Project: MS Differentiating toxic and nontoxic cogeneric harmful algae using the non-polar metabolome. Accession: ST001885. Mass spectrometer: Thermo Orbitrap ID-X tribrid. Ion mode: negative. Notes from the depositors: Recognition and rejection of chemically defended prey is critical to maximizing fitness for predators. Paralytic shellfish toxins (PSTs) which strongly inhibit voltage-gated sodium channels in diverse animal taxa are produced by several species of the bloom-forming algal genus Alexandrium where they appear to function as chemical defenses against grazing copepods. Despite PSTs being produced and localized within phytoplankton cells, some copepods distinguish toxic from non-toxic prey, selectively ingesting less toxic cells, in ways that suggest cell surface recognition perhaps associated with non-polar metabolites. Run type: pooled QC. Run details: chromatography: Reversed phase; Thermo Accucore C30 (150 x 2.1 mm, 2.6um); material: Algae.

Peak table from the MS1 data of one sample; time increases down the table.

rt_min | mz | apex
2.51 | 667.421 | 3.5e5
2.51 | 830.543 | 3.2e5
2.51 | 912.561 | 2.6e5
2.51 | 742.444 | 2.3e5
2.51 | 789.493 | 2.2e5
2.51 | 821.485 | 1.8e5
2.52 | 581.478 | 7.3e5
2.52 | 403.264 | 5.2e5
2.52 | 564.354 | 3.2e5
2.52 | 311.259 | 3.2e5
2.52 | 657.354 | 2.7e5
2.52 | 513.381 | 2.0e5
2.52 | 409.369 | 1.9e5
2.52 | 525.254 | 1.9e5
2.52 | 605.478 | 1.8e5
2.52 | 781.420 | 1.7e5
2.52 | 653.380 | 1.6e5
2.52 | 669.531 | 1.6e5
2.52 | 345.104 | 1.6e5
2.52 | 405.017 | 1.5e5
2.52 | 468.414 | 1.5e5
2.52 | 581.515 | 1.3e5
2.52 | 194.989 | 1.3e5
2.52 | 522.426 | 1.3e5
2.52 | 447.276 | 1.3e5
2.52 | 527.339 | 6.1e5
2.52 | 607.494 | 4.3e5
2.52 | 807.493 | 4.3e5
2.52 | 537.323 | 3.7e5
2.52 | 549.454 | 3.5e5
2.52 | 518.326 | 3.4e5
2.52 | 744.454 | 3.1e5
2.52 | 899.516 | 3.1e5
2.52 | 962.637 | 2.5e5
2.52 | 815.508 | 2.3e5
2.52 | 1063.929 | 1.9e5
2.52 | 898.606 | 1.9e5
2.52 | 666.495 | 1.3e5
2.52 | 725.521 | 1.3e5
2.52 | 793.584 | 1.3e5
2.53 | 488.266 | 6.9e5
2.53 | 517.310 | 5.3e5
2.53 | 727.418 | 4.9e5
2.53 | 772.454 | 4.2e5
2.53 | 772.501 | 3.2e5
2.53 | 829.475 | 3.1e5
2.53 | 525.381 | 2.1e5
2.53 | 555.329 | 2.0e5
2.53 | 841.532 | 1.9e5
2.53 | 736.454 | 1.5e5
2.53 | 677.536 | 1.4e5
2.53 | 540.473 | 1.4e5
2.53 | 611.525 | 1.3e5
2.53 | 761.466 | 1.2e5
2.53 | 391.001 | 1.2e5
2.54 | 808.500 | 7.5e5
2.54 | 1075.559 | 5.2e5
2.54 | 523.474 | 4.3e5
2.54 | 951.553 | 4.3e5
2.54 | 1137.586 | 3.2e5
2.54 | 641.380 | 3.1e5
2.54 | 819.490 | 2.7e5
2.54 | 805.478 | 2.7e5
2.54 | 961.582 | 2.6e5
2.54 | 641.315 | 2.4e5
2.54 | 521.328 | 2.3e5
2.54 | 893.583 | 2.2e5
2.54 | 874.569 | 2.2e5
2.54 | 1029.569 | 2.1e5
2.54 | 671.391 | 1.9e5
2.54 | 679.442 | 1.6e5
2.54 | 795.600 | 1.5e5
2.55 | 839.564 | 7.1e5
2.55 | 499.365 | 6.2e5
2.55 | 855.595 | 4.8e5
2.55 | 491.411 | 3.9e5
2.55 | 655.442 | 3.1e5
2.55 | 681.458 | 3.0e5
2.55 | 865.543 | 1.9e5
2.55 | 355.019 | 1.7e5
2.55 | 599.370 | 1.4e5
2.55 | 633.510 | 1.3e5
2.56 | 876.585 | 3.6e5
2.56 | 961.518 | 3.1e5
2.56 | 327.254 | 1.9e5
2.56 | 801.501 | 1.4e5
2.56 | 729.459 | 1.4e5
2.57 | 650.464 | 5.3e5
2.57 | 521.459 | 4.1e5
2.57 | 949.517 | 3.9e5
2.57 | 606.441 | 2.8e5
2.57 | 742.466 | 2.2e5
2.57 | 684.451 | 1.8e5
2.57 | 524.478 | 1.6e5
2.57 | 707.473 | 1.5e5
2.57 | 675.424 | 1.4e5
2.57 | 456.378 | 1.3e5
2.57 | 684.477 | 1.3e5
2.58 | 479.411 | 7.4e5
2.58 | 553.483 | 3.0e5
2.58 | 679.552 | 1.9e5
2.58 | 609.400 | 1.9e5
2.58 | 629.380 | 1.6e5
2.58 | 529.366 | 1.6e5
2.58 | 421.369 | 1.3e5
2.58 | 613.386 | 1.3e5
2.59 | 927.511 | 4.3e5
2.59 | 1856.032 | 4.0e5
2.59 | 869.575 | 3.7e5
2.59 | 1087.495 | 3.6e5
2.59 | 1685.941 | 2.6e5
2.59 | 669.437 | 2.0e5
2.59 | 731.474 | 1.3e5
2.60 | 811.521 | 5.1e5
2.60 | 897.504 | 4.9e5
2.60 | 1465.970 | 2.8e5
2.60 | 1565.964 | 2.2e5
2.60 | 882.559 | 1.9e5
2.60 | 693.437 | 1.6e5
2.60 | 682.461 | 1.5e5
2.61 | 767.451 | 3.3e5
2.61 | 655.396 | 1.7e5
2.61 | 590.427 | 1.6e5
2.61 | 733.420 | 1.6e5
2.61 | 853.580 | 1.4e5
2.62 | 595.494 | 6.2e5
2.62 | 425.400 | 3.6e5
2.62 | 507.443 | 3.4e5
2.62 | 767.510 | 3.2e5
2.62 | 683.428 | 3.2e5
2.62 | 1162.920 | 2.3e5
2.62 | 477.344 | 2.2e5
2.62 | 837.537 | 2.2e5
2.62 | 1033.575 | 2.0e5
2.62 | 452.383 | 1.5e5
2.62 | 535.474 | 1.3e5
2.63 | 459.363 | 7.7e5
2.63 | 355.321 | 6.3e5
2.63 | 159.975 | 5.3e5
2.63 | 1112.923 | 4.6e5
2.63 | 1905.050 | 4.4e5
2.63 | 475.328 | 4.2e5
2.63 | 665.536 | 4.0e5
2.63 | 569.478 | 3.6e5
2.63 | 686.435 | 3.4e5
2.63 | 667.479 | 3.1e5
2.63 | 231.932 | 3.0e5
2.63 | 505.427 | 2.8e5
2.63 | 667.552 | 2.6e5
2.63 | 723.484 | 2.5e5
2.63 | 563.468 | 2.4e5
2.63 | 695.547 | 2.4e5
2.63 | 705.458 | 2.4e5
2.63 | 483.442 | 2.4e5
2.63 | 499.322 | 2.3e5
2.63 | 653.536 | 2.2e5
2.63 | 439.391 | 2.1e5
2.63 | 723.578 | 2.0e5
2.63 | 765.589 | 1.8e5
2.63 | 725.557 | 1.8e5
2.63 | 619.345 | 1.7e5
2.63 | 773.440 | 1.6e5
2.63 | 567.499 | 1.5e5
2.63 | 843.488 | 1.5e5
2.63 | 884.594 | 1.4e5
2.63 | 636.529 | 1.4e5
2.63 | 828.548 | 1.3e5
2.63 | 763.573 | 1.2e5
2.63 | 1014.535 | 5.7e5
2.63 | 729.178 | 5.0e5
2.63 | 377.312 | 3.1e5
2.63 | 881.509 | 2.7e5
2.63 | 761.488 | 2.2e5
2.63 | 562.414 | 1.9e5
2.63 | 914.513 | 1.8e5
2.63 | 677.536 | 1.6e5
2.63 | 761.467 | 1.5e5
2.63 | 470.394 | 1.4e5
2.63 | 911.586 | 1.4e5
2.63 | 739.480 | 1.3e5
2.64 | 895.554 | 6.4e5
2.64 | 899.585 | 4.1e5
2.64 | 898.508 | 3.0e5
2.64 | 984.260 | 1.6e5
2.64 | 739.418 | 1.6e5
2.64 | 680.474 | 1.4e5
2.65 | 992.522 | 4.6e5
2.65 | 698.485 | 3.6e5
2.65 | 255.233 | 3.3e5
2.65 | 883.591 | 2.3e5
2.65 | 688.483 | 2.0e5
2.66 | 1185.769 | 3.3e5
2.66 | 597.391 | 3.1e5
2.66 | 927.634 | 2.6e5
2.66 | 903.553 | 1.9e5
2.66 | 966.917 | 1.6e5
2.66 | 869.452 | 1.5e5
2.66 | 992.488 | 1.3e5
2.67 | 173.436 | 3.8e5
2.67 | 755.475 | 3.8e5
2.67 | 788.486 | 1.9e5
2.67 | 671.453 | 1.7e5
2.68 | 929.512 | 4.1e5
2.68 | 668.482 | 1.7e5
2.69 | 465.305 | 4.5e5
2.69 | 902.549 | 2.7e5
2.69 | 891.657 | 2.3e5
2.69 | 723.448 | 1.2e5
2.70 | 281.249 | 2.2e5
2.70 | 643.396 | 2.2e5
2.70 | 627.401 | 1.5e5
2.71 | 479.339 | 2.9e5
2.71 | 838.605 | 2.8e5
2.71 | 695.453 | 1.9e5
2.71 | 1212.916 | 1.9e5
2.71 | 717.435 | 1.5e5
2.72 | 437.400 | 7.0e5
2.72 | 853.478 | 3.8e5
2.72 | 685.407 | 3.6e5
2.72 | 1303.670 | 3.5e5
2.72 | 688.451 | 3.4e5
2.72 | 839.520 | 2.9e5
2.72 | 836.532 | 2.7e5
2.72 | 948.585 | 2.3e5
2.72 | 669.458 | 2.1e5
2.72 | 1165.617 | 2.1e5
2.72 | 1017.471 | 2.1e5
2.72 | 620.456 | 1.9e5
2.72 | 483.406 | 1.9e5
2.72 | 597.510 | 1.7e5
2.72 | 621.473 | 1.5e5
2.72 | 327.233 | 1.5e5
2.72 | 727.418 | 1.4e5
2.73 | 1022.658 | 7.6e5
2.73 | 623.393 | 6.5e5
2.73 | 522.381 | 6.2e5
2.73 | 451.380 | 5.9e5
2.73 | 159.975 | 5.6e5
2.73 | 637.468 | 5.2e5
2.73 | 867.559 | 4.8e5
2.73 | 577.483 | 4.4e5
2.73 | 719.453 | 3.9e5
2.73 | 774.516 | 3.8e5
2.73 | 651.520 | 3.7e5
2.73 | 936.606 | 3.1e5
2.73 | 635.525 | 3.1e5
2.73 | 497.458 | 2.9e5
2.73 | 621.510 | 2.8e5
2.73 | 922.569 | 2.5e5
2.73 | 913.509 | 2.5e5
2.73 | 649.541 | 2.4e5
2.73 | 721.562 | 2.4e5
2.73 | 431.299 | 2.3e5
2.73 | 769.466 | 2.2e5
2.73 | 527.396 | 1.9e5
2.73 | 156.981 | 1.9e5
2.73 | 742.466 | 1.8e5
2.73 | 691.552 | 1.6e5
2.73 | 823.533 | 1.5e5
2.73 | 483.370 | 1.4e5
2.73 | 496.410 | 1.3e5
2.74 | 841.580 | 8.1e5
2.74 | 492.370 | 6.4e5
2.74 | 609.510 | 6.1e5
2.74 | 507.443 | 6.0e5
2.74 | 565.483 | 5.9e5
2.74 | 658.482 | 5.7e5
2.74 | 339.290 | 5.2e5
2.74 | 509.422 | 4.9e5
2.74 | 670.472 | 4.8e5
2.74 | 836.508 | 4.7e5
2.74 | 780.521 | 4.4e5
2.74 | 913.601 | 3.8e5
2.74 | 439.416 | 3.7e5
2.74 | 729.433 | 3.6e5
2.74 | 865.543 | 3.2e5
2.74 | 809.449 | 3.2e5
2.74 | 757.466 | 3.2e5
2.74 | 439.380 | 3.2e5
2.74 | 457.298 | 2.8e5
2.74 | 870.454 | 2.6e5
2.74 | 775.477 | 2.6e5
2.74 | 909.570 | 2.5e5
2.74 | 684.488 | 2.2e5
2.74 | 713.402 | 2.1e5
2.74 | 608.497 | 2.1e5
2.74 | 381.337 | 2.0e5
2.74 | 611.489 | 1.9e5
2.74 | 838.496 | 1.9e5
2.74 | 709.562 | 1.9e5
2.74 | 591.499 | 1.8e5
2.74 | 455.375 | 1.7e5
2.74 | 714.467 | 1.7e5
2.74 | 685.490 | 1.6e5
2.74 | 683.391 | 1.5e5
2.74 | 731.474 | 1.5e5
2.74 | 734.413 | 1.5e5
2.74 | 823.630 | 1.3e5
2.74 | 727.435 | 1.3e5
2.74 | 662.464 | 1.2e5
2.74 | 682.490 | 1.2e5
2.75 | 637.386 | 6.5e5
2.75 | 1131.754 | 6.2e5
2.75 | 855.595 | 4.6e5
2.75 | 738.457 | 4.1e5
2.75 | 1741.999 | 3.8e5
2.75 | 785.452 | 3.7e5
2.75 | 623.525 | 3.3e5
2.75 | 858.574 | 3.2e5
2.75 | 635.416 | 2.5e5
2.75 | 587.431 | 2.3e5
2.75 | 695.391 | 2.0e5
2.75 | 820.475 | 1.9e5
2.75 | 873.504 | 1.9e5
2.75 | 989.548 | 1.8e5
2.75 | 759.482 | 1.7e5
2.75 | 666.539 | 1.6e5
2.75 | 682.472 | 1.6e5
2.75 | 633.510 | 1.5e5
2.75 | 581.514 | 1.3e5
2.75 | 787.464 | 6.7e5
2.75 | 507.222 | 5.5e5
2.75 | 369.337 | 2.9e5
2.76 | 1643.052 | 3.1e5
2.76 | 798.913 | 1.5e5
2.76 | 824.314 | 1.5e5
2.76 | 273.187 | 1.3e5
2.77 | 1004.557 | 7.2e5
2.77 | 1531.924 | 3.9e5
2.77 | 698.410 | 2.8e5
2.77 | 610.513 | 2.8e5
2.77 | 671.428 | 2.4e5
2.77 | 509.277 | 1.7e5
2.77 | 202.993 | 1.4e5
2.78 | 818.083 | 2.9e5
2.78 | 804.925 | 2.9e5
2.78 | 857.506 | 2.8e5
2.78 | 457.402 | 2.7e5
2.78 | 683.428 | 2.6e5
2.78 | 710.485 | 2.4e5
2.78 | 836.471 | 2.3e5
2.78 | 991.520 | 2.2e5
2.78 | 697.526 | 1.9e5
2.78 | 924.451 | 1.7e5
2.78 | 819.098 | 1.6e5
2.78 | 766.450 | 1.5e5
2.78 | 805.916 | 1.4e5
2.78 | 1534.929 | 1.2e5
2.79 | 682.526 | 5.7e5
2.79 | 1501.903 | 3.6e5
2.79 | 173.435 | 3.4e5
2.79 | 783.506 | 2.5e5
2.79 | 866.470 | 2.5e5
2.79 | 862.596 | 2.2e5
2.79 | 839.458 | 1.8e5
2.79 | 923.447 | 1.7e5
2.79 | 837.461 | 1.5e5
2.79 | 564.471 | 1.4e5
2.79 | 621.546 | 1.2e5
2.80 | 689.463 | 6.4e5
2.80 | 697.407 | 4.0e5
2.80 | 565.520 | 2.8e5
2.80 | 480.370 | 2.8e5
2.80 | 835.524 | 2.2e5
2.80 | 800.533 | 2.0e5
2.80 | 619.530 | 2.0e5
2.80 | 896.610 | 1.9e5
2.80 | 580.502 | 1.5e5
2.80 | 156.066 | 1.5e5
2.80 | 1646.921 | 1.5e5
2.80 | 779.604 | 1.3e5
2.81 | 835.467 | 4.0e5
2.81 | 713.464 | 3.8e5
2.81 | 851.564 | 2.5e5
2.81 | 1069.536 | 1.9e5
2.81 | 1013.548 | 1.6e5
2.81 | 624.528 | 1.5e5
2.81 | 928.449 | 1.3e5
2.82 | 721.469 | 8.0e5
2.82 | 861.593 | 7.2e5
2.82 | 637.432 | 7.1e5
2.82 | 451.380 | 6.5e5
2.82 | 847.522 | 5.4e5
2.82 | 541.412 | 4.5e5
2.82 | 833.509 | 3.3e5
2.82 | 881.575 | 3.2e5
2.82 | 683.474 | 3.0e5
2.82 | 509.459 | 3.0e5
2.82 | 665.536 | 2.8e5
2.82 | 805.525 | 2.7e5
2.82 | 639.484 | 2.6e5
2.82 | 780.473 | 2.6e5
2.82 | 734.483 | 2.0e5
2.82 | 656.466 | 1.9e5
2.82 | 733.490 | 1.9e5
2.82 | 649.468 | 1.9e5
2.82 | 749.484 | 1.6e5
2.82 | 405.017 | 1.4e5
2.82 | 611.525 | 1.4e5
2.83 | 523.474 | 6.4e5
